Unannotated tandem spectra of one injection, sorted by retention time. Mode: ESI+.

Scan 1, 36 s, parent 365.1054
101.9624 : 7%;
127.0395 : 6%;
134.9725 : 6%;
144.0628 : 6%;
147.0779 : 6%;
171.0041 : 7%;
185.0400 : 10%;
193.1057 : 6%;
199.0237 : 7%;
203.0536 : 6%;
211.0451 : 12%;
220.1218 : 7%;
242.1019 : 10%;
258.0648 : 7%;
274.0380 : 6%;
279.0461 : 7%;
302.1457 : 7%;
365.1053 : 100%

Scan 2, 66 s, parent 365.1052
109.0778 : 16%;
120.0818 : 10%;
126.9746 : 12%;
132.9570 : 9%;
178.0868 : 10%;
200.0705 : 11%;
202.9545 : 11%;
205.0270 : 10%;
205.0612 : 10%;
226.9484 : 10%;
263.9059 : 12%;
268.9419 : 10%;
277.8390 : 10%;
283.1490 : 11%;
305.1013 : 9%;
313.9799 : 12%;
315.0198 : 11%;
365.1026 : 100%

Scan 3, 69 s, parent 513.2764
112.0872 : 18%;
133.0582 : 23%;
167.0893 : 18%;
200.1406 : 16%;
209.0918 : 34%;
223.1238 : 16%;
240.1457 : 38%;
241.1486 : 19%;
246.1458 : 16%;
251.1178 : 26%;
268.1402 : 28%;
269.1497 : 15%;
286.1501 : 38%;
366.1396 : 27%;
383.1658 : 39%;
400.1913 : 100%;
401.1989 : 23%;
513.2765 : 88%

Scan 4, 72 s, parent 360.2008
81.0683 : 9%;
85.0276 : 9%;
91.0371 : 24%;
97.0293 : 34%;
100.0504 : 11%;
102.0905 : 100%;
117.0657 : 10%;
123.1170 : 69%;
124.1242 : 16%;
127.0386 : 14%;
128.1058 : 21%;
145.0485 : 40%;
159.0258 : 9%;
163.0628 : 13%;
196.9560 : 9%;
231.0635 : 9%;
301.1375 : 8%;
360.2023 : 28%

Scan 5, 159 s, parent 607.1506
129.1026 : 5%;
169.1338 : 6%;
224.0918 : 6%;
226.0182 : 12%;
241.1111 : 6%;
266.1588 : 6%;
299.0786 : 6%;
301.0729 : 100%;
302.0727 : 21%;
303.0807 : 8%;
303.1731 : 6%;
307.0854 : 8%;
328.1368 : 5%;
329.0653 : 6%;
379.9439 : 6%;
493.0163 : 6%;
553.7949 : 6%;
575.3510 : 6%

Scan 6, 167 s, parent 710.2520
129.1009 : 67%;
130.0868 : 61%;
136.0757 : 57%;
147.1133 : 100%;
203.1034 : 39%;
213.0865 : 37%;
268.0944 : 68%;
296.0873 : 59%;
310.1757 : 88%;
439.2137 : 31%;
484.1617 : 28%;
540.2640 : 94%;
541.2676 : 29%;
574.2509 : 29%;
582.7615 : 31%;
603.2713 : 48%;
661.2662 : 54%;
661.7639 : 36%

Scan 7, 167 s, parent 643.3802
85.0817 : 11%;
102.0920 : 22%;
123.1146 : 8%;
184.1737 : 15%;
192.1181 : 8%;
200.1325 : 9%;
211.1087 : 9%;
260.1116 : 53%;
260.1736 : 8%;
261.1121 : 13%;
302.1954 : 11%;
342.1925 : 10%;
351.2525 : 9%;
385.2675 : 9%;
429.1140 : 8%;
468.3590 : 9%;
559.0182 : 8%;
643.3792 : 100%

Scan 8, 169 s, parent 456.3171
123.1180 : 10%;
134.9333 : 10%;
143.1101 : 11%;
161.0997 : 11%;
165.0275 : 11%;
181.1214 : 13%;
182.0498 : 57%;
208.0287 : 100%;
209.0342 : 14%;
212.1093 : 10%;
214.9822 : 10%;
233.0707 : 11%;
261.1397 : 10%;
309.0752 : 12%;
327.0863 : 31%;
370.4373 : 13%;
383.2144 : 10%;
405.2068 : 11%

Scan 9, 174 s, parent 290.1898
81.0680 : 10%;
95.0836 : 18%;
99.0437 : 24%;
101.0256 : 21%;
102.0916 : 36%;
103.0957 : 10%;
117.0732 : 9%;
123.1143 : 28%;
127.0373 : 9%;
134.1056 : 10%;
145.0507 : 86%;
152.0073 : 9%;
202.1069 : 100%;
203.1111 : 13%;
227.1401 : 9%;
243.1441 : 15%;
247.8972 : 9%;
288.1956 : 11%

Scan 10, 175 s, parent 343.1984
79.0570 : 7%;
99.0410 : 6%;
102.0891 : 10%;
112.9271 : 6%;
116.0688 : 7%;
123.1167 : 16%;
124.0572 : 6%;
126.0579 : 6%;
135.0395 : 5%;
144.8680 : 7%;
145.0496 : 46%;
146.0531 : 9%;
167.0424 : 7%;
202.1071 : 100%;
203.1096 : 10%;
204.1116 : 6%;
228.1263 : 6%;
243.1410 : 6%

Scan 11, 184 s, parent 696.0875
129.1028 : 90%;
173.1286 : 80%;
174.1353 : 44%;
199.0704 : 89%;
231.0963 : 46%;
239.1503 : 50%;
258.1440 : 64%;
292.1619 : 43%;
349.6726 : 46%;
387.1970 : 69%;
397.1380 : 56%;
472.2900 : 58%;
500.2810 : 61%;
504.3137 : 50%;
601.3317 : 50%;
629.3249 : 100%;
630.3293 : 60%;
633.3670 : 47%

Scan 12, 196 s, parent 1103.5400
170.0932 : 64%;
566.2567 : 35%;
582.6555 : 38%;
692.7332 : 35%;
883.8486 : 38%;
885.0960 : 39%;
949.2429 : 36%;
1026.0635 : 37%;
1063.3207 : 57%;
1074.7668 : 75%;
1078.7629 : 41%;
1079.0612 : 68%;
1087.7985 : 51%;
1090.2434 : 34%;
1098.8025 : 41%;
1099.8203 : 39%;
1100.7288 : 35%;
1103.5424 : 100%

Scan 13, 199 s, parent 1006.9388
86.0967 : 47%;
147.1140 : 39%;
213.0880 : 76%;
231.0978 : 100%;
243.1364 : 34%;
308.1613 : 25%;
310.1772 : 70%;
312.1539 : 34%;
326.1725 : 84%;
344.1824 : 32%;
439.2204 : 31%;
455.2158 : 26%;
473.2231 : 42%;
540.2671 : 81%;
541.2679 : 31%;
542.2476 : 66%;
655.3344 : 28%;
1006.9435 : 41%

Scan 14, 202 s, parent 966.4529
86.0967 : 37%;
213.0875 : 77%;
215.1385 : 31%;
231.0986 : 100%;
243.1335 : 56%;
308.1614 : 36%;
310.1768 : 46%;
312.1549 : 31%;
326.1699 : 77%;
330.1673 : 29%;
344.1820 : 35%;
455.2149 : 31%;
473.2239 : 37%;
540.2649 : 53%;
542.2476 : 61%;
560.2545 : 37%;
655.3298 : 29%;
966.4518 : 32%

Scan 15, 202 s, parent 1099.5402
133.0602 : 21%;
254.1553 : 17%;
549.9885 : 11%;
684.7983 : 13%;
693.7920 : 15%;
879.8098 : 11%;
881.5150 : 13%;
1046.0760 : 12%;
1070.7649 : 12%;
1074.5630 : 12%;
1074.7936 : 15%;
1075.0410 : 33%;
1075.2710 : 15%;
1075.3162 : 11%;
1075.5302 : 23%;
1095.0209 : 15%;
1095.2837 : 21%;
1099.5366 : 100%

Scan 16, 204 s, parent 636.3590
110.0705 : 71%;
183.1498 : 66%;
205.1182 : 33%;
208.1085 : 30%;
209.0914 : 49%;
211.1439 : 45%;
252.1097 : 48%;
294.1825 : 32%;
334.1850 : 27%;
363.2093 : 46%;
365.2172 : 30%;
420.2278 : 100%;
420.7286 : 41%;
448.2310 : 28%;
449.2345 : 27%;
468.7496 : 34%;
519.2691 : 30%;
588.3483 : 39%

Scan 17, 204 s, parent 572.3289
110.0708 : 62%;
169.1333 : 19%;
175.1228 : 12%;
183.1495 : 100%;
184.1511 : 18%;
205.1174 : 33%;
211.1441 : 67%;
252.1097 : 35%;
265.1273 : 19%;
282.1815 : 37%;
308.1845 : 18%;
349.1637 : 14%;
365.2045 : 23%;
379.1721 : 15%;
399.7361 : 17%;
448.2281 : 23%;
478.2988 : 25%;
519.2716 : 16%

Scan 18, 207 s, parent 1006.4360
86.0969 : 58%;
203.1012 : 31%;
213.0862 : 60%;
231.0975 : 68%;
243.1333 : 52%;
310.1762 : 80%;
326.1711 : 64%;
327.1753 : 26%;
330.1656 : 47%;
344.1788 : 42%;
455.2145 : 30%;
473.2220 : 26%;
524.2362 : 36%;
540.2645 : 100%;
541.2686 : 30%;
560.2527 : 28%;
655.3330 : 25%;
740.3814 : 28%

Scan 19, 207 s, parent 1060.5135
104.0531 : 47%;
133.0592 : 45%;
157.1086 : 24%;
264.0984 : 25%;
744.7258 : 21%;
794.4287 : 26%;
820.1000 : 23%;
826.4628 : 22%;
863.8066 : 42%;
864.1440 : 22%;
1031.5226 : 26%;
1031.7706 : 22%;
1035.5134 : 20%;
1036.0114 : 43%;
1056.0236 : 32%;
1056.2488 : 34%;
1056.7721 : 20%;
1060.5115 : 100%

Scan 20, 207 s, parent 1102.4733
110.0697 : 40%;
129.1037 : 50%;
130.0862 : 22%;
136.0759 : 55%;
147.1120 : 74%;
254.1611 : 28%;
272.1682 : 27%;
310.1753 : 55%;
369.1860 : 42%;
438.2345 : 33%;
493.2350 : 25%;
750.8202 : 29%;
798.3608 : 22%;
1069.8208 : 26%;
1070.1512 : 37%;
1070.2213 : 22%;
1097.1464 : 22%;
1102.4817 : 100%

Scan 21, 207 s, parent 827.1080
110.0699 : 49%;
133.0600 : 28%;
136.0753 : 96%;
147.1133 : 33%;
157.1016 : 36%;
183.1500 : 27%;
185.0919 : 46%;
210.0894 : 35%;
213.0876 : 51%;
310.1756 : 33%;
341.1278 : 27%;
369.1869 : 28%;
431.2914 : 29%;
610.3284 : 100%;
611.3337 : 30%;
745.3940 : 29%;
773.3947 : 61%;
774.3956 : 28%

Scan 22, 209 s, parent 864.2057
102.0565 : 19%;
104.0515 : 73%;
112.0858 : 20%;
113.0696 : 18%;
133.0599 : 100%;
157.1101 : 29%;
161.0748 : 21%;
183.1491 : 36%;
211.1413 : 19%;
254.1582 : 22%;
264.1032 : 35%;
303.1148 : 53%;
431.2974 : 20%;
787.7650 : 21%;
788.0901 : 23%;
820.0998 : 32%;
820.4159 : 28%;
820.7451 : 23%

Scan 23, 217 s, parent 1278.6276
145.1672 : 5%;
189.1251 : 8%;
211.1438 : 8%;
286.1743 : 11%;
493.4485 : 5%;
625.3513 : 5%;
729.3862 : 5%;
769.7679 : 6%;
858.3987 : 9%;
858.8868 : 12%;
859.4192 : 6%;
1043.4780 : 7%;
1045.7544 : 5%;
1159.9249 : 6%;
1160.2426 : 6%;
1264.9200 : 5%;
1273.3134 : 6%;
1278.6271 : 100%

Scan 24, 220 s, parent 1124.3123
138.0542 : 15%;
183.1499 : 28%;
184.1579 : 15%;
204.0892 : 19%;
211.1450 : 30%;
228.1699 : 100%;
243.1447 : 9%;
261.1592 : 11%;
327.2326 : 18%;
530.4053 : 8%;
553.7018 : 8%;
640.3897 : 10%;
749.6779 : 9%;
1000.4747 : 10%;
1010.4528 : 10%;
1037.7557 : 8%;
1067.7515 : 10%;
1074.5574 : 10%

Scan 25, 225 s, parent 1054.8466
138.0522 : 22%;
144.0619 : 15%;
167.0372 : 18%;
183.1505 : 36%;
184.1489 : 20%;
185.1282 : 14%;
211.1433 : 40%;
217.0792 : 30%;
228.1706 : 100%;
229.1719 : 25%;
255.0876 : 14%;
366.1366 : 16%;
675.8323 : 15%;
694.9363 : 16%;
721.3421 : 14%;
730.2964 : 14%;
788.4777 : 25%;
842.2873 : 14%

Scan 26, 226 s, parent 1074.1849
130.1073 : 14%;
138.0531 : 25%;
168.0644 : 21%;
169.0963 : 14%;
183.1482 : 24%;
186.0789 : 17%;
195.0942 : 18%;
204.0890 : 27%;
211.1434 : 21%;
252.1310 : 15%;
286.1754 : 100%;
287.1828 : 17%;
366.1375 : 38%;
385.2460 : 17%;
512.2059 : 18%;
556.7361 : 14%;
610.2961 : 15%;
868.7652 : 15%

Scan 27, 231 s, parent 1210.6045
96.0471 : 14%;
136.0742 : 20%;
138.0563 : 33%;
163.0687 : 14%;
168.0679 : 32%;
183.1462 : 21%;
186.0771 : 17%;
189.1214 : 18%;
204.0851 : 61%;
275.1011 : 16%;
286.1779 : 100%;
287.1823 : 17%;
366.1385 : 40%;
367.1430 : 34%;
406.7008 : 14%;
512.1913 : 16%;
947.1735 : 14%;
1043.6481 : 15%

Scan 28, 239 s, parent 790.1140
101.0702 : 27%;
129.1022 : 100%;
171.1126 : 33%;
181.0989 : 39%;
199.1054 : 41%;
217.1342 : 31%;
226.1166 : 94%;
226.1556 : 31%;
244.1661 : 79%;
245.1317 : 31%;
245.1676 : 27%;
286.1391 : 31%;
339.1993 : 64%;
484.7858 : 40%;
507.2240 : 41%;
582.3657 : 42%;
753.4384 : 35%;
770.4677 : 31%

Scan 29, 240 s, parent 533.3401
80.0553 : 15%;
87.0412 : 14%;
89.0589 : 65%;
102.0677 : 31%;
111.0737 : 15%;
124.0828 : 14%;
129.0938 : 14%;
133.0842 : 100%;
133.1175 : 14%;
134.0885 : 33%;
142.0893 : 12%;
151.0945 : 15%;
173.1293 : 17%;
177.1120 : 14%;
207.0559 : 13%;
217.1373 : 14%;
313.9412 : 12%;
329.8934 : 13%

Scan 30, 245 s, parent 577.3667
80.0534 : 14%;
87.0463 : 21%;
89.0603 : 47%;
102.0662 : 26%;
124.0812 : 35%;
133.0859 : 100%;
134.0920 : 12%;
155.1044 : 13%;
164.9261 : 12%;
177.1133 : 23%;
178.1165 : 19%;
188.1072 : 14%;
198.1240 : 12%;
199.1298 : 11%;
219.1248 : 12%;
222.1349 : 12%;
352.8413 : 13%;
465.4424 : 12%

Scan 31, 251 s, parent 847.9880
129.1030 : 47%;
185.1651 : 64%;
213.1589 : 37%;
227.1761 : 33%;
231.1709 : 78%;
456.7245 : 25%;
485.2398 : 28%;
520.7518 : 73%;
521.2534 : 65%;
562.8194 : 28%;
570.2889 : 86%;
570.7886 : 62%;
571.2941 : 36%;
619.8207 : 100%;
620.3274 : 40%;
676.8674 : 37%;
712.3578 : 49%;
732.9111 : 25%

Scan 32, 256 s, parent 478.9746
80.0535 : 14%;
89.0633 : 33%;
90.0663 : 15%;
102.0682 : 27%;
124.0804 : 15%;
133.0852 : 100%;
135.0440 : 15%;
139.0561 : 20%;
155.0989 : 16%;
177.1119 : 51%;
188.1029 : 16%;
190.1230 : 15%;
215.0947 : 14%;
221.1368 : 17%;
247.0592 : 15%;
281.0892 : 21%;
283.1687 : 16%;
435.2302 : 15%

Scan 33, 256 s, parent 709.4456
89.0595 : 18%;
120.0827 : 16%;
124.0815 : 21%;
129.1015 : 16%;
133.0863 : 100%;
155.0979 : 12%;
175.0993 : 18%;
177.1119 : 21%;
199.1180 : 12%;
221.1396 : 27%;
222.1409 : 11%;
228.1000 : 12%;
282.0031 : 11%;
285.1195 : 12%;
298.1819 : 16%;
379.0028 : 12%;
389.4570 : 13%;
481.2669 : 12%

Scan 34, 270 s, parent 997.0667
101.0698 : 41%;
136.0760 : 51%;
169.0981 : 36%;
169.1349 : 55%;
183.1499 : 100%;
197.1284 : 51%;
211.1446 : 56%;
226.1175 : 58%;
252.1062 : 44%;
261.1275 : 36%;
268.1645 : 56%;
280.1653 : 82%;
282.1813 : 54%;
298.1741 : 34%;
318.1415 : 45%;
325.1839 : 38%;
340.1590 : 40%;
862.4730 : 39%

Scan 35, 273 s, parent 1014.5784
110.0710 : 49%;
136.0762 : 72%;
143.1184 : 60%;
169.1348 : 67%;
183.1498 : 87%;
197.1273 : 100%;
211.1446 : 76%;
226.1205 : 96%;
268.1634 : 58%;
280.1643 : 56%;
282.1798 : 63%;
318.1454 : 50%;
325.1863 : 68%;
396.2216 : 49%;
572.8317 : 49%;
622.3868 : 47%;
649.3282 : 42%;
862.4838 : 48%

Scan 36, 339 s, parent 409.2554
81.0704 : 9%;
105.0710 : 9%;
107.0486 : 8%;
115.0388 : 9%;
158.9797 : 8%;
165.0520 : 9%;
225.0557 : 9%;
225.0896 : 8%;
227.0922 : 9%;
245.1113 : 8%;
250.1526 : 10%;
261.0625 : 8%;
261.1010 : 8%;
291.1244 : 11%;
350.0501 : 9%;
357.1710 : 9%;
407.2316 : 10%;
409.2541 : 100%

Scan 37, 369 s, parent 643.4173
247.1120 : 8%;
260.9242 : 8%;
265.9217 : 7%;
298.3120 : 7%;
310.0400 : 7%;
331.1841 : 15%;
333.2037 : 100%;
333.2522 : 14%;
333.2957 : 7%;
333.7132 : 9%;
334.2055 : 27%;
335.2177 : 31%;
336.2203 : 14%;
355.1898 : 7%;
371.1679 : 8%;
408.8598 : 8%;
435.6983 : 8%;
548.8046 : 8%

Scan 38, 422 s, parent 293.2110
81.0722 : 10%;
84.9570 : 11%;
95.0851 : 11%;
105.0730 : 26%;
107.0822 : 11%;
116.9786 : 11%;
117.0732 : 11%;
117.9610 : 10%;
149.0974 : 12%;
153.0705 : 10%;
154.9848 : 11%;
162.1003 : 15%;
163.1447 : 11%;
177.1245 : 10%;
209.9002 : 11%;
229.1458 : 12%;
275.2045 : 10%;
293.2108 : 100%

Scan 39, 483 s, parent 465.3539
89.0639 : 5%;
101.0631 : 5%;
134.1078 : 5%;
156.9808 : 5%;
171.1385 : 15%;
178.1185 : 4%;
178.1637 : 5%;
191.0311 : 5%;
244.0468 : 5%;
246.0788 : 4%;
304.2292 : 5%;
337.2048 : 5%;
338.2094 : 5%;
352.2253 : 5%;
353.2288 : 13%;
364.9176 : 5%;
417.2225 : 5%;
465.3547 : 100%

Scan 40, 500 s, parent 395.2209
115.9656 : 26%;
116.9734 : 53%;
130.9999 : 31%;
132.9966 : 24%;
143.0012 : 30%;
157.0157 : 26%;
158.9956 : 39%;
170.9958 : 34%;
173.0087 : 39%;
174.9912 : 100%;
176.9866 : 36%;
177.0070 : 34%;
181.0511 : 24%;
185.0126 : 39%;
189.0061 : 97%;
199.0261 : 35%;
203.0249 : 25%;
313.1664 : 24%

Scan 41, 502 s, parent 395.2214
130.9998 : 28%;
143.0000 : 20%;
145.0155 : 22%;
148.9626 : 23%;
156.9802 : 27%;
157.0164 : 21%;
158.9966 : 34%;
167.0363 : 21%;
170.9966 : 50%;
173.0114 : 63%;
174.9913 : 100%;
176.9856 : 37%;
184.9859 : 22%;
185.0118 : 35%;
187.0055 : 21%;
189.0077 : 69%;
191.0008 : 44%;
199.0266 : 26%

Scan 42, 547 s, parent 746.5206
120.9681 : 16%;
147.1190 : 20%;
164.0120 : 30%;
184.0767 : 100%;
185.0812 : 10%;
186.0870 : 11%;
279.2742 : 44%;
361.2785 : 15%;
463.2328 : 21%;
583.5151 : 21%;
602.5358 : 12%;
605.5029 : 13%;
606.4982 : 14%;
607.5828 : 13%;
703.4800 : 85%;
704.4810 : 23%;
705.4921 : 14%;
746.5254 : 47%

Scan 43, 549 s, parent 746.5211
119.0851 : 40%;
120.9700 : 22%;
133.1052 : 18%;
164.0108 : 59%;
176.9982 : 19%;
184.0771 : 100%;
279.2720 : 21%;
284.8163 : 18%;
305.2870 : 18%;
361.2822 : 38%;
390.2797 : 20%;
417.2428 : 19%;
463.2319 : 21%;
605.5104 : 35%;
606.5035 : 23%;
703.4781 : 52%;
704.4800 : 39%;
746.5187 : 42%

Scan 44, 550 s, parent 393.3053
86.0985 : 8%;
102.0588 : 8%;
115.9683 : 13%;
121.0371 : 7%;
123.1316 : 8%;
125.0038 : 13%;
127.0040 : 7%;
131.0890 : 7%;
149.0270 : 100%;
150.0298 : 21%;
174.9933 : 9%;
177.0123 : 7%;
184.0758 : 28%;
184.8950 : 8%;
193.0074 : 7%;
262.2635 : 9%;
281.1819 : 8%;
393.3036 : 21%

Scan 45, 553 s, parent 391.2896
121.0316 : 9%;
124.1216 : 16%;
128.9537 : 10%;
149.0276 : 100%;
150.0252 : 16%;
151.0327 : 9%;
177.1657 : 9%;
184.0760 : 26%;
184.8944 : 9%;
185.0734 : 9%;
186.1133 : 11%;
212.9218 : 9%;
242.0157 : 9%;
262.2594 : 14%;
265.2857 : 10%;
279.1515 : 10%;
291.2973 : 10%;
324.3236 : 9%

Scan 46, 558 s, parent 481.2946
100.0845 : 12%;
149.1469 : 12%;
166.0789 : 11%;
177.1238 : 11%;
185.0117 : 11%;
192.0810 : 11%;
225.0528 : 11%;
256.2631 : 11%;
257.1389 : 11%;
268.1321 : 12%;
310.0192 : 13%;
312.1544 : 12%;
345.1804 : 12%;
351.1932 : 11%;
351.8678 : 13%;
418.8171 : 11%;
419.3380 : 12%;
481.2928 : 100%

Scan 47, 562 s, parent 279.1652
87.0459 : 14%;
101.8825 : 7%;
105.0714 : 6%;
121.0316 : 16%;
128.0641 : 13%;
132.1202 : 7%;
149.0263 : 100%;
161.9574 : 7%;
167.0391 : 7%;
192.1501 : 7%;
201.0562 : 7%;
203.0839 : 9%;
218.1098 : 8%;
221.1250 : 6%;
232.1400 : 8%;
233.1364 : 10%;
259.1162 : 7%;
261.2036 : 8%

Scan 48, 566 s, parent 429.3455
90.9829 : 8%;
110.1007 : 6%;
135.9320 : 6%;
149.1380 : 7%;
157.8884 : 6%;
162.9187 : 7%;
184.8998 : 12%;
186.8942 : 7%;
190.9117 : 7%;
191.1852 : 7%;
194.2096 : 8%;
205.2124 : 6%;
217.1653 : 6%;
295.2490 : 7%;
306.7956 : 7%;
317.2140 : 28%;
317.2700 : 6%;
429.3465 : 100%

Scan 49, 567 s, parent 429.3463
82.0765 : 9%;
82.9577 : 9%;
119.0877 : 9%;
120.9956 : 9%;
123.0863 : 10%;
133.0022 : 11%;
135.1151 : 9%;
151.1111 : 9%;
175.0070 : 9%;
188.0865 : 9%;
228.1065 : 10%;
259.2489 : 9%;
309.2798 : 10%;
317.2157 : 13%;
318.2232 : 10%;
339.2403 : 10%;
374.2762 : 10%;
429.3474 : 100%

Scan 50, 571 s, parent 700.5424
98.9900 : 9%;
107.0911 : 8%;
125.0034 : 6%;
135.1202 : 9%;
147.1173 : 9%;
149.1375 : 10%;
184.0786 : 100%;
266.2874 : 6%;
279.2776 : 9%;
306.2821 : 8%;
313.2841 : 15%;
337.2807 : 96%;
338.2869 : 20%;
364.2699 : 23%;
365.1140 : 12%;
559.5270 : 8%;
560.5294 : 10%;
639.4746 : 7%

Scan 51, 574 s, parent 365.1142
82.9446 : 9%;
95.0873 : 12%;
105.0714 : 9%;
109.1095 : 11%;
111.1183 : 9%;
123.0569 : 10%;
132.0062 : 9%;
141.0968 : 10%;
184.8930 : 11%;
187.1322 : 10%;
216.1021 : 9%;
257.2275 : 10%;
265.3160 : 12%;
296.2628 : 9%;
297.1873 : 12%;
327.2420 : 14%;
346.1419 : 9%;
365.1142 : 100%

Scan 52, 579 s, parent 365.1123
91.0407 : 10%;
137.1407 : 8%;
163.1604 : 8%;
177.1258 : 11%;
179.1076 : 9%;
181.0549 : 8%;
184.0739 : 8%;
184.8914 : 11%;
195.1172 : 10%;
198.1081 : 9%;
220.1465 : 9%;
223.1059 : 9%;
227.1173 : 11%;
232.1055 : 10%;
291.1646 : 9%;
305.0880 : 11%;
347.1134 : 9%;
365.1125 : 100%

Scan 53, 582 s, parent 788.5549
95.0866 : 3%;
111.0420 : 4%;
125.0014 : 5%;
146.9818 : 6%;
165.1697 : 4%;
175.1531 : 4%;
184.0466 : 4%;
184.0763 : 100%;
185.0784 : 9%;
264.2448 : 5%;
267.2744 : 5%;
284.8192 : 10%;
350.2773 : 4%;
603.5446 : 42%;
604.5507 : 23%;
604.6182 : 3%;
651.5509 : 4%;
785.5363 : 5%

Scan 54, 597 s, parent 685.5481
139.1119 : 16%;
181.1177 : 16%;
183.2133 : 17%;
190.8990 : 16%;
203.0445 : 14%;
207.0495 : 17%;
212.2041 : 18%;
224.0611 : 14%;
267.1511 : 14%;
283.2662 : 18%;
317.2107 : 100%;
317.2739 : 15%;
318.2116 : 42%;
319.2137 : 22%;
369.3425 : 15%;
467.4054 : 16%;
568.4604 : 15%;
685.5464 : 68%

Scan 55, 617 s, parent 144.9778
87.0428 : 10%;
103.9524 : 24%;
105.9455 : 13%;
121.9606 : 100%;
121.9828 : 8%;
123.9588 : 59%;
131.8867 : 7%;
131.9580 : 19%;
133.9631 : 10%

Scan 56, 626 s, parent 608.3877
81.0645 : 2%;
109.0979 : 3%;
125.0869 : 2%;
125.1024 : 3%;
135.1088 : 3%;
161.1216 : 4%;
165.1202 : 2%;
175.1382 : 2%;
203.0517 : 2%;
221.1350 : 2%;
331.2071 : 10%;
336.0477 : 4%;
372.3640 : 2%;
487.2784 : 2%;
564.2427 : 3%;
605.3849 : 4%;
606.4408 : 2%;
608.3888 : 100%

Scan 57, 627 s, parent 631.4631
90.9717 : 9%;
161.1292 : 9%;
166.8798 : 8%;
201.0456 : 8%;
208.1249 : 7%;
291.1918 : 8%;
400.7684 : 7%;
418.2267 : 13%;
474.2875 : 100%;
474.3915 : 7%;
475.2962 : 24%;
530.3474 : 72%;
531.3496 : 32%;
585.8629 : 7%;
586.4058 : 53%;
587.4122 : 28%;
629.4145 : 9%;
629.5247 : 7%

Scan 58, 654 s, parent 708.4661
335.2450 : 4%;
383.1204 : 5%;
439.1761 : 18%;
440.1867 : 3%;
495.2346 : 54%;
496.2369 : 34%;
497.2409 : 4%;
551.2930 : 87%;
552.2982 : 25%;
553.2973 : 8%;
607.3536 : 100%;
608.3559 : 40%;
609.3560 : 15%;
663.4108 : 73%;
664.4165 : 41%;
665.4184 : 7%;
706.4136 : 3%;
708.4597 : 5%

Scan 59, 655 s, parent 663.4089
327.0598 : 8%;
383.1193 : 7%;
439.1747 : 36%;
439.2481 : 4%;
440.1796 : 12%;
441.1803 : 4%;
495.1039 : 4%;
495.2359 : 100%;
496.2395 : 44%;
497.2429 : 7%;
551.2928 : 77%;
551.3683 : 3%;
552.2973 : 28%;
553.2935 : 4%;
607.3525 : 49%;
608.3571 : 20%;
609.3574 : 5%;
663.4088 : 17%

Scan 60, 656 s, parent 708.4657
383.1175 : 3%;
439.1753 : 20%;
440.1797 : 5%;
495.2338 : 79%;
495.3027 : 3%;
496.2358 : 30%;
497.2426 : 4%;
551.2925 : 100%;
552.2952 : 31%;
553.2982 : 8%;
607.3512 : 77%;
608.3550 : 35%;
609.3556 : 9%;
663.4089 : 53%;
664.4137 : 27%;
665.4178 : 8%;
708.4633 : 2%

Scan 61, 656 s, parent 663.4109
195.1039 : 4%;
247.1952 : 5%;
327.0611 : 6%;
383.1150 : 17%;
439.1762 : 42%;
440.1751 : 10%;
495.2334 : 100%;
496.2360 : 38%;
497.2374 : 5%;
551.2913 : 62%;
552.2936 : 19%;
607.3496 : 43%;
608.3564 : 18%;
609.3556 : 7%;
618.3913 : 5%;
661.4081 : 4%;
661.5114 : 5%;
663.4136 : 26%

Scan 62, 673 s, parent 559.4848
87.0444 : 4%;
113.1193 : 4%;
165.9427 : 4%;
181.0733 : 4%;
184.8753 : 4%;
186.0990 : 3%;
197.0648 : 4%;
269.2363 : 3%;
303.1175 : 3%;
360.9699 : 4%;
365.1932 : 4%;
365.3527 : 4%;
515.3611 : 3%;
556.6621 : 4%;
557.2067 : 4%;
557.4201 : 3%;
557.4691 : 3%;
559.4846 : 100%

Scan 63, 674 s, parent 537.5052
147.1119 : 4%;
163.1405 : 4%;
173.0906 : 4%;
179.0621 : 5%;
197.1765 : 4%;
208.8556 : 4%;
248.2462 : 5%;
254.2313 : 6%;
254.9620 : 5%;
281.2821 : 14%;
282.2643 : 100%;
283.2658 : 20%;
283.3105 : 4%;
291.1087 : 4%;
299.2892 : 27%;
300.2941 : 9%;
535.2841 : 6%;
537.5096 : 9%

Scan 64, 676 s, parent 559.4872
115.0713 : 7%;
158.9533 : 15%;
160.8292 : 7%;
221.1085 : 8%;
226.1022 : 7%;
244.1618 : 8%;
259.0778 : 7%;
269.2378 : 8%;
277.2189 : 8%;
296.3022 : 6%;
303.8466 : 8%;
365.0834 : 7%;
371.3600 : 9%;
470.3116 : 7%;
502.2227 : 6%;
516.3080 : 7%;
557.3806 : 7%;
559.4877 : 100%

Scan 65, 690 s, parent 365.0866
108.0657 : 10%;
121.0910 : 11%;
158.9542 : 9%;
159.1096 : 9%;
163.9907 : 11%;
165.0591 : 11%;
172.0864 : 10%;
203.0434 : 16%;
231.0429 : 9%;
241.1461 : 10%;
319.1382 : 9%;
322.3422 : 9%;
325.1893 : 10%;
347.0739 : 9%;
349.2148 : 10%;
363.1511 : 10%;
363.2382 : 15%;
365.0824 : 100%

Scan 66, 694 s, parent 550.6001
87.0394 : 11%;
103.0057 : 6%;
113.1264 : 7%;
152.0633 : 9%;
158.9541 : 7%;
159.1321 : 6%;
188.1505 : 6%;
216.9166 : 11%;
225.1557 : 8%;
237.0995 : 8%;
267.1416 : 6%;
282.2591 : 7%;
297.2303 : 6%;
327.0522 : 6%;
415.1862 : 7%;
436.3864 : 7%;
513.5520 : 6%;
550.6013 : 100%

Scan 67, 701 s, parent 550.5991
97.1049 : 7%;
127.1386 : 6%;
158.9568 : 5%;
165.9747 : 6%;
237.0980 : 6%;
243.2716 : 5%;
247.2375 : 5%;
271.8573 : 6%;
298.9054 : 7%;
304.7867 : 6%;
309.1191 : 5%;
319.1598 : 5%;
488.4033 : 5%;
489.3439 : 5%;
534.4097 : 5%;
547.3339 : 6%;
548.4426 : 6%;
550.6012 : 100%

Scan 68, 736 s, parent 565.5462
207.1021 : 9%;
253.9900 : 8%;
281.2876 : 12%;
282.2663 : 50%;
283.2709 : 17%;
284.2873 : 12%;
285.0948 : 8%;
299.2927 : 14%;
309.3160 : 11%;
310.2969 : 100%;
311.3041 : 27%;
327.3221 : 30%;
328.3335 : 14%;
335.1545 : 9%;
519.2723 : 11%;
547.5224 : 9%;
562.3622 : 8%;
563.3507 : 25%

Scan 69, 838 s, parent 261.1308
91.0542 : 9%;
101.0612 : 9%;
107.0876 : 11%;
108.0835 : 10%;
123.0483 : 15%;
160.0543 : 11%;
160.0769 : 9%;
161.0929 : 10%;
164.1136 : 15%;
174.0760 : 10%;
187.1117 : 10%;
189.0899 : 14%;
192.0244 : 9%;
217.1680 : 9%;
225.0419 : 9%;
232.1224 : 9%;
245.1506 : 13%;
261.1303 : 100%

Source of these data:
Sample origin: Homo sapiens
Acquired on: maXis
Sample: method: RPLC positive mode, maXis impact HD; material: breast milk
Data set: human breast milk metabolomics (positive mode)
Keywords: breast milk, prenatal, drugs
MassIVE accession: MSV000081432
